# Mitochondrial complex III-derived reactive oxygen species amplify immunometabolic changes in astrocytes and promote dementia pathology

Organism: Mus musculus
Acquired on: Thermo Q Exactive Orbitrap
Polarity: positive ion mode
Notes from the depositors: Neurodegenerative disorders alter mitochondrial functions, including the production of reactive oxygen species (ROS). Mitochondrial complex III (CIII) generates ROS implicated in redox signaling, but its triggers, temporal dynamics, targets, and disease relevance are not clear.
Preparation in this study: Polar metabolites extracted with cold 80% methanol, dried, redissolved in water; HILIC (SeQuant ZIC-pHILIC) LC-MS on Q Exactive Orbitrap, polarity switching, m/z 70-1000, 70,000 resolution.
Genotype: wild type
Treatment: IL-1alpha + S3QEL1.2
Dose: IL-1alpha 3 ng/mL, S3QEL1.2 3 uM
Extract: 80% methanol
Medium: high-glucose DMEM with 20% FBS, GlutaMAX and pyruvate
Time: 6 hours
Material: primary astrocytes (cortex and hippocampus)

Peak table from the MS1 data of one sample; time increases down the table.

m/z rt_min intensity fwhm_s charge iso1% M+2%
212.053 11.80 1.2e5 12 - - -
336.077 11.80 1.1e5 9 - - -
156.083 11.80 7.3e4 26 - - -
118.090 11.80 6.5e4 148 - - -
205.071 11.80 6.2e4 9 - - -
247.129 11.80 5.9e4 12 - - -
147.082 11.80 5.8e4 18 - - -
243.037 11.80 5.1e4 9 - - -
117.102 11.80 3.6e4 9 - - -
217.014 11.80 3.6e4 7 - - -
138.066 11.80 3.3e4 156 - - -
227.064 11.82 3.2e5 11 - - -
204.134 11.82 1.8e5 19 - - -
142.050 11.82 1.4e5 18 - - -
319.016 11.82 9.9e4 11 - - -
208.019 11.82 9.3e4 11 - - -
184.081 11.82 7.5e4 19 - - -
571.080 11.82 5.6e4 6 - - -
113.000 11.82 5.5e4 11 - - -
527.158 11.82 4.9e4 13 - - -
375.011 11.82 4.5e4 6 - - -
215.017 11.84 2.4e5 13 - - -
188.055 11.84 2.3e5 12 - - -
134.056 11.84 1.0e5 12 - - -
268.093 11.84 8.1e4 11 - - -
139.011 11.84 6.6e4 10 - - -
241.227 11.84 3.2e4 13 - - -
148.079 11.86 4.1e5 43 - - -
175.119 11.86 3.7e5 47 - - -
416.071 11.86 2.5e5 10 - - -
438.053 11.86 1.4e5 9 - - -
100.039 11.86 1.2e5 15 - - -
438.100 11.86 1.1e5 9 - - -
161.079 11.86 1.0e5 37 - - -
366.086 11.86 5.8e4 11 - - -
228.232 11.86 3.5e4 22 - - -
373.321 11.86 3.3e4 16 - - -
401.139 11.86 3.1e4 11 - - -
89.107 11.88 4.7e5 46 - - -
384.114 11.88 4.0e5 11 1 19 -
